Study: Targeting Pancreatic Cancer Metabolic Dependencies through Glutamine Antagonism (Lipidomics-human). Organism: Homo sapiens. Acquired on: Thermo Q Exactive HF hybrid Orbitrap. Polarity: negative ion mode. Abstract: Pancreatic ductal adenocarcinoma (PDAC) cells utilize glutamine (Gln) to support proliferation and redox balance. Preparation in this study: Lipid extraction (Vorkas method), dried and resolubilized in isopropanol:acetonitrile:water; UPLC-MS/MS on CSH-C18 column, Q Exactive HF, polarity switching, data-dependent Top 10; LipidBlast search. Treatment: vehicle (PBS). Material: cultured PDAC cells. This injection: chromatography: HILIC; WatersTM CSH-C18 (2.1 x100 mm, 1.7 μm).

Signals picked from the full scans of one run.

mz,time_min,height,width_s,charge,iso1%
121.484,13.32,3.3e4,7,-,-
116.904,13.32,2.8e4,31,-,-
121.507,13.32,2.7e4,7,-,-
77.742,13.32,2.1e4,12,-,-
241.011,13.35,9.0e4,12,-,-
278.980,13.35,8.8e4,14,-,-
243.041,13.35,2.6e4,18,-,-
126.903,13.35,2.4e4,27,-,-
121.489,13.35,2.0e4,8,-,-
282.019,13.37,5.0e4,11,2,23
116.070,13.37,3.5e4,31,-,-
366.107,13.37,3.1e4,11,-,-
241.017,13.37,2.4e4,16,-,-
300.983,13.37,2.3e4,19,-,-
116.951,13.37,2.2e4,10,-,-
162.047,13.37,2.0e4,15,-,-
282.972,13.37,2.0e4,18,-,-
283.029,13.39,1.2e5,11,-,-
128.034,13.39,4.7e4,15,-,-
256.995,13.39,4.3e4,15,-,-
121.485,13.39,3.8e4,7,-,-
77.776,13.39,3.6e4,6,-,-
77.753,13.39,3.5e4,6,-,-
114.933,13.39,3.0e4,16,-,-
117.018,13.39,2.6e4,11,-,-
141.019,13.39,2.5e4,12,-,-
274.993,13.39,2.4e4,14,-,-
77.742,13.39,2.3e4,7,-,-
486.026,13.39,2.1e4,16,-,-
173.957,13.39,2.1e4,36,-,-
282.032,13.39,2.0e4,12,-,-
121.552,13.39,2.0e4,12,-,-
258.979,13.39,1.9e4,14,-,-
114.936,13.42,8.2e4,15,-,-
221.011,13.42,6.1e4,12,-,-
125.023,13.42,5.8e4,10,-,-
125.899,13.42,5.2e4,26,-,-
361.006,13.42,4.6e4,14,-,-
78.958,13.42,4.6e4,12,-,-
141.018,13.42,3.7e4,11,-,-
99.007,13.42,3.5e4,19,-,-
112.050,13.42,3.3e4,48,-,-
121.529,13.42,3.0e4,8,-,-
261.978,13.42,2.8e4,16,-,-
170.996,13.42,2.3e4,25,-,-
114.055,13.42,1.9e4,37,-,-
159.028,13.42,1.8e4,10,-,-
290.970,13.44,4.6e4,15,-,-
163.073,13.44,3.9e4,30,-,-
77.776,13.44,3.3e4,14,-,-
77.754,13.44,3.3e4,10,-,-
242.051,13.44,3.3e4,15,-,-
119.942,13.44,3.0e4,31,-,-
118.932,13.44,2.9e4,36,-,-
77.787,13.44,2.4e4,11,-,-
157.123,13.44,2.2e4,159,-,-
101.023,13.44,2.0e4,23,-,-
121.463,13.44,2.0e4,7,-,-
99.008,13.44,1.8e4,10,-,-
121.486,13.46,3.3e4,6,-,-
121.530,13.46,3.3e4,10,-,-
121.508,13.46,3.0e4,7,-,-
275.005,13.46,2.2e4,12,-,-
76.957,13.46,2.1e4,33,-,-
91.005,13.46,2.0e4,58,-,-
90.954,13.48,7.8e4,23,-,-
114.936,13.48,6.8e4,7,-,-
189.051,13.48,6.0e4,14,-,-
77.777,13.48,2.7e4,7,-,-
77.754,13.48,2.5e4,12,-,-
77.778,13.51,2.0e4,7,-,-
121.531,13.51,2.0e4,22,-,-
179.100,13.53,2.4e4,8,-,-
121.533,13.55,1.9e4,7,-,-
116.070,13.57,2.2e4,16,-,-
402.994,13.60,4.0e4,27,1,10
118.932,13.60,2.6e4,41,-,-
121.488,13.60,2.3e4,15,-,-
77.755,13.60,2.1e4,16,-,-
425.079,13.64,3.5e4,22,1,15
121.488,13.64,2.4e4,11,-,-
188.905,13.64,1.9e4,18,-,-
96.926,13.67,3.8e4,194,-,-
114.936,13.71,8.1e4,11,-,-
505.986,13.73,2.7e4,46,-,-
429.086,13.73,2.3e4,18,-,-
94.992,13.76,4.0e4,10,-,-
94.963,13.78,8.7e4,32,-,-
90.955,13.78,7.6e4,18,-,-
125.899,13.78,3.4e4,14,-,-
134.046,13.85,2.7e4,47,-,-
121.489,13.85,2.3e4,8,-,-
166.053,13.87,1.0e5,99,-,-
121.533,13.87,2.2e4,27,-,-
125.899,13.89,4.3e4,10,-,-
232.895,13.94,2.4e4,43,-,-
121.535,13.94,2.1e4,7,-,-
296.882,13.94,1.8e4,42,-,-
90.986,13.99,8.0e4,28,-,-
116.070,13.99,2.1e4,51,-,-
121.536,13.99,2.1e4,10,-,-
222.929,14.01,4.9e4,58,-,-
190.918,14.03,1.0e5,68,-,-
121.490,14.03,1.9e4,15,-,-
90.954,14.06,7.7e4,15,-,-
188.954,14.06,3.6e4,58,-,-
238.907,14.06,2.3e4,64,-,-
121.490,14.10,2.1e4,12,-,-
256.890,14.13,6.2e4,64,-,-
94.996,14.13,6.0e4,23,-,-
94.991,14.13,4.7e4,30,-,-
77.779,14.13,1.8e4,22,-,-
76.981,14.13,1.8e4,17,-,-
90.986,14.15,7.9e4,22,-,-
125.899,14.15,3.6e4,13,-,-
195.905,14.15,3.5e4,15,-,-
150.937,14.15,2.5e4,43,-,-
121.533,14.15,2.1e4,11,-,-
211.917,14.15,1.8e4,13,-,-
112.050,14.17,2.7e4,54,-,-
121.488,14.17,1.8e4,7,-,-
222.914,14.20,4.3e4,69,-,-
90.955,14.22,7.8e4,15,-,-
188.954,14.22,3.1e4,31,-,-
121.533,14.22,2.2e4,13,-,-
114.936,14.27,7.4e4,8,-,-
118.932,14.27,2.7e4,46,-,-
125.899,14.34,4.2e4,24,-,-
77.756,14.34,1.9e4,14,-,-
236.022,14.36,4.8e4,17,-,-
112.050,14.36,2.1e4,62,-,-
96.976,14.38,8.7e4,18,-,-
78.958,14.41,9.4e4,61,-,-
114.937,14.43,6.8e4,7,-,-
94.991,14.45,4.9e4,22,-,-
96.926,14.45,3.0e4,8,-,-
673.056,14.48,4.0e4,15,1,21
121.534,14.48,2.2e4,15,-,-
179.055,14.48,2.0e4,18,-,-
166.054,14.50,7.7e4,11,-,-
305.569,14.50,4.5e4,15,-,-
114.937,14.52,6.1e4,18,-,-
261.072,14.59,2.9e4,14,-,-
96.941,14.61,6.8e4,6,-,-
247.056,14.61,1.9e4,14,-,-
96.926,14.64,3.2e4,11,-,-
119.942,14.64,2.6e4,17,-,-
90.986,14.66,7.5e4,13,-,-
77.777,14.66,2.0e4,12,-,-
78.958,14.68,9.5e4,22,-,-
94.996,14.68,5.2e4,18,-,-
96.975,14.71,5.1e4,10,-,-
88.987,14.73,4.2e4,22,-,-
210.907,14.73,3.5e4,33,-,-
96.926,14.73,2.6e4,5,-,-
192.910,14.75,5.8e4,33,-,-
112.984,14.75,2.4e4,10,-,-
90.955,14.77,8.5e4,26,-,-
90.985,14.77,5.3e4,14,-,-
79.956,14.77,5.2e4,5,-,-
138.970,14.77,3.0e4,12,-,-
91.005,14.77,2.0e4,33,-,-
121.028,14.77,1.9e4,33,-,-
77.778,14.80,3.6e4,14,-,-
121.510,14.80,3.6e4,10,-,-
288.831,14.80,2.8e4,14,-,-
143.915,14.80,2.7e4,22,-,-
253.913,14.80,2.3e4,12,-,-
238.877,14.80,2.0e4,16,-,-
348.901,14.80,1.9e4,12,-,-
330.891,14.80,1.9e4,11,-,-
336.857,14.80,1.9e4,14,-,-
128.034,14.80,1.8e4,18,-,-
121.531,14.82,5.8e4,6,-,-
121.487,14.82,5.3e4,6,-,-
77.755,14.82,4.9e4,8,-,-
314.863,14.82,4.7e4,11,-,-
352.822,14.82,4.0e4,9,-,-
98.937,14.82,3.9e4,9,-,-
191.018,14.82,3.6e4,12,-,-
176.916,14.82,3.5e4,8,-,-
195.925,14.82,3.4e4,7,-,-
121.509,14.82,3.3e4,9,-,-
143.914,14.82,3.2e4,10,-,-
486.036,14.82,3.1e4,7,-,-
272.853,14.82,3.0e4,15,-,-
121.465,14.82,2.8e4,6,-,-
179.881,14.82,2.7e4,8,-,-
77.744,14.82,2.7e4,8,-,-
77.789,14.82,2.5e4,9,-,-
368.787,14.82,2.5e4,11,-,-
218.904,14.82,2.1e4,8,-,-
178.879,14.82,2.0e4,14,-,-
352.810,14.82,1.9e4,11,-,-
374.804,14.82,1.9e4,7,-,-
138.969,14.84,1.1e5,8,-,-
79.956,14.84,1.0e5,7,-,-
226.884,14.84,5.4e4,26,-,-
77.755,14.84,4.9e4,8,-,-
114.936,14.84,4.7e4,6,-,-
259.838,14.84,4.6e4,7,-,-
191.019,14.84,3.5e4,11,-,-
77.777,14.84,3.3e4,7,-,-
77.789,14.84,3.1e4,6,-,-
77.744,14.84,2.8e4,9,-,-
450.789,14.84,2.7e4,11,-,-
236.883,14.84,2.7e4,7,-,-
121.554,14.84,2.5e4,12,-,-
197.884,14.84,2.3e4,8,-,-
175.936,14.84,2.1e4,8,-,-
121.488,14.87,5.1e4,12,-,-
77.756,14.87,4.4e4,10,-,-
98.973,14.87,3.7e4,9,-,-
97.186,14.87,3.5e4,8,-,-
96.733,14.87,3.5e4,8,-,-
121.533,14.87,2.8e4,11,-,-
77.778,14.87,2.6e4,14,-,-
270.924,14.87,2.4e4,9,-,-
218.943,14.87,2.2e4,9,-,-
121.512,14.87,2.2e4,12,-,-
254.910,14.87,2.2e4,14,-,-
121.466,14.87,2.0e4,12,-,-
77.745,14.87,1.9e4,8,-,-
111.007,14.89,9.7e4,12,-,-
254.855,14.89,6.6e4,16,-,-
195.905,14.89,4.9e4,58,-,-
121.532,14.89,4.4e4,10,-,-
176.932,14.89,2.9e4,16,-,-
121.489,14.89,2.8e4,5,-,-
121.510,14.89,2.3e4,7,-,-
176.882,14.89,2.2e4,16,-,-
390.770,14.89,2.1e4,11,-,-
272.882,14.93,6.1e4,12,-,-
290.966,14.93,4.5e4,14,-,-
292.856,14.93,2.1e4,41,-,-
100.984,14.96,1.8e4,19,-,-
94.963,14.98,8.0e4,11,-,-
90.985,15.02,5.9e4,10,-,-
90.955,15.07,7.9e4,18,-,-
116.933,15.07,5.4e4,19,-,-
114.937,15.12,5.0e4,23,-,-
130.086,15.12,3.6e4,94,-,-
121.488,15.12,2.0e4,7,-,-
482.960,15.14,2.5e4,34,-,-
112.985,15.14,1.8e4,17,-,-
117.927,15.16,3.4e4,52,-,-
121.488,15.16,2.2e4,14,-,-
90.986,15.21,8.1e4,18,-,-
125.898,15.21,4.6e4,17,-,-
107.933,15.23,5.0e4,28,-,-
77.777,15.23,1.8e4,17,-,-
90.955,15.25,6.9e4,7,-,-
173.009,15.25,2.9e4,11,-,-
114.937,15.28,7.3e4,12,-,-
94.996,15.30,5.3e4,26,-,-
154.946,15.30,4.9e4,15,-,-
121.532,15.30,2.0e4,11,-,-
100.984,15.32,2.3e4,18,-,-
121.489,15.35,2.0e4,10,-,-
195.905,15.39,3.6e4,19,-,-
112.984,15.39,2.4e4,54,-,-
119.942,15.39,2.0e4,21,-,-
94.991,15.41,6.8e4,51,-,-
192.910,15.41,2.0e4,35,-,-
121.530,15.44,2.2e4,10,-,-
114.937,15.51,6.0e4,11,-,-
112.050,15.51,2.2e4,43,-,-
75.993,15.53,4.5e4,576,-,-
119.942,15.53,2.4e4,25,-,-
76.990,15.55,5.7e4,586,-,-
121.487,15.55,2.1e4,6,-,-
121.532,15.58,2.0e4,31,-,-
121.488,15.58,1.9e4,12,-,-
77.755,15.58,1.8e4,11,-,-
94.996,15.60,4.7e4,7,-,-
422.086,15.62,3.5e4,15,1,19
111.008,15.62,1.8e4,21,-,-
121.485,15.67,2.2e4,19,-,-
137.953,15.67,2.0e4,7,-,-
140.965,15.69,2.1e4,14,-,-
94.991,15.72,6.8e4,18,-,-
77.777,15.72,1.8e4,18,-,-
90.955,15.74,8.1e4,21,-,-
150.937,15.74,2.3e4,28,-,-
150.958,15.74,1.9e4,31,-,-
90.986,15.79,8.2e4,17,-,-
121.530,15.79,1.9e4,24,-,-
114.936,15.83,5.6e4,8,-,-
241.895,15.86,2.4e4,6,-,-
77.777,15.86,1.9e4,11,-,-
111.008,15.86,1.8e4,21,-,-
90.986,15.90,6.9e4,6,-,-
121.488,15.90,2.1e4,7,-,-
107.933,15.93,6.0e4,169,-,-
121.488,15.95,2.0e4,6,-,-
152.916,15.97,2.3e4,61,-,-
121.531,15.97,2.1e4,30,-,-
90.986,16.00,8.3e4,12,-,-
96.976,16.00,5.4e4,30,-,-
94.996,16.00,5.0e4,12,-,-
125.899,16.00,3.4e4,11,-,-
112.984,16.04,2.2e4,66,-,-
121.485,16.04,1.8e4,6,-,-
152.917,16.06,2.0e4,25,-,-
132.983,16.06,2.0e4,90,-,-
579.025,16.09,7.1e4,15,-,-
119.942,16.09,2.4e4,51,-,-
121.486,16.16,2.2e4,8,-,-
121.485,16.22,2.1e4,6,-,-
94.992,16.25,8.1e4,36,-,-
106.040,16.25,2.2e4,7,-,-
90.986,16.27,8.0e4,17,-,-
150.937,16.29,1.9e4,26,-,-
112.051,16.32,2.3e4,11,-,-
121.486,16.34,2.1e4,8,-,-
114.936,16.38,6.1e4,11,-,-
125.899,16.38,2.7e4,19,-,-
121.483,16.41,2.1e4,7,-,-
121.528,16.41,2.0e4,8,-,-
152.926,16.48,2.2e4,189,-,-
96.976,16.52,4.9e4,19,-,-
90.955,16.57,7.4e4,7,-,-
143.914,16.57,2.2e4,86,-,-
166.053,16.59,1.1e5,591,-,-
121.484,16.59,2.1e4,8,-,-
90.986,16.62,8.1e4,25,-,-
112.050,16.62,2.0e4,66,-,-
114.936,16.64,6.3e4,6,-,-
114.935,16.66,3.1e4,12,-,-
121.528,16.68,1.9e4,14,-,-
114.937,16.75,6.9e4,11,-,-
121.529,16.75,1.9e4,6,-,-
90.954,16.78,8.2e4,15,-,-
112.050,16.80,2.1e4,72,-,-
121.485,16.80,2.0e4,13,-,-
94.997,16.82,4.7e4,29,-,-
90.955,16.85,7.9e4,8,-,-
125.899,16.85,2.6e4,8,-,-
188.954,16.87,5.0e4,83,-,-
119.942,16.87,2.2e4,76,-,-
77.755,16.87,1.8e4,11,-,-
232.896,16.89,2.3e4,14,-,-
188.905,16.89,1.8e4,72,-,-
229.887,16.92,2.0e4,21,-,-
114.936,16.98,8.3e4,10,-,-
121.532,16.98,2.2e4,17,-,-
90.955,17.03,8.2e4,20,-,-
90.986,17.06,6.2e4,15,-,-
77.778,17.08,1.9e4,22,-,-
112.051,17.10,1.8e4,17,-,-
240.051,17.13,6.5e4,14,1,9
358.008,17.13,2.6e4,14,1,12
121.487,17.13,1.9e4,7,-,-
195.905,17.15,4.0e4,96,-,-
125.898,17.15,2.2e4,13,-,-
216.050,17.15,2.1e4,11,-,-
117.927,17.17,3.4e4,75,-,-
121.487,17.17,2.1e4,26,-,-
121.533,17.17,2.1e4,6,-,-
121.530,17.27,1.8e4,6,-,-
206.951,17.27,1.8e4,143,-,-
94.996,17.29,3.9e4,7,-,-
114.936,17.33,6.7e4,7,-,-
90.986,17.36,7.5e4,7,-,-
96.976,17.36,5.4e4,53,-,-
94.962,17.36,3.0e4,19,-,-
143.915,17.38,2.3e4,79,-,-
140.965,17.38,2.1e4,22,-,-
94.963,17.43,9.5e4,33,-,-
106.040,17.43,2.6e4,10,-,-
130.086,17.45,2.7e4,210,-,-
114.936,17.47,6.2e4,17,-,-
94.996,17.47,4.4e4,14,-,-
121.533,17.47,2.2e4,5,-,-
91.037,17.47,1.9e4,30,-,-
94.996,17.50,5.1e4,18,-,-
121.488,17.50,2.2e4,21,-,-
77.755,17.50,1.8e4,7,-,-
90.954,17.52,7.9e4,8,-,-
121.531,17.54,2.1e4,25,-,-
96.976,17.56,5.1e4,10,-,-
125.899,17.56,3.0e4,34,-,-
112.985,17.56,2.9e4,25,-,-
90.986,17.61,7.0e4,12,-,-
112.984,17.66,2.5e4,62,-,-
118.932,17.66,2.1e4,15,-,-
157.122,17.66,1.9e4,184,-,-
204.931,17.70,1.9e4,11,-,-
131.082,17.73,2.3e4,10,-,-
91.005,17.73,2.0e4,22,-,-
114.937,17.80,6.6e4,11,-,-
96.976,17.80,5.7e4,258,-,-
121.489,17.80,2.0e4,5,-,-
121.486,17.82,2.2e4,19,-,-
150.937,17.86,2.3e4,18,-,-
196.935,17.89,2.0e4,43,-,-
77.778,17.89,1.8e4,14,-,-
188.954,17.91,3.9e4,58,-,-
131.081,17.91,2.2e4,21,-,-
152.926,17.91,1.8e4,23,-,-
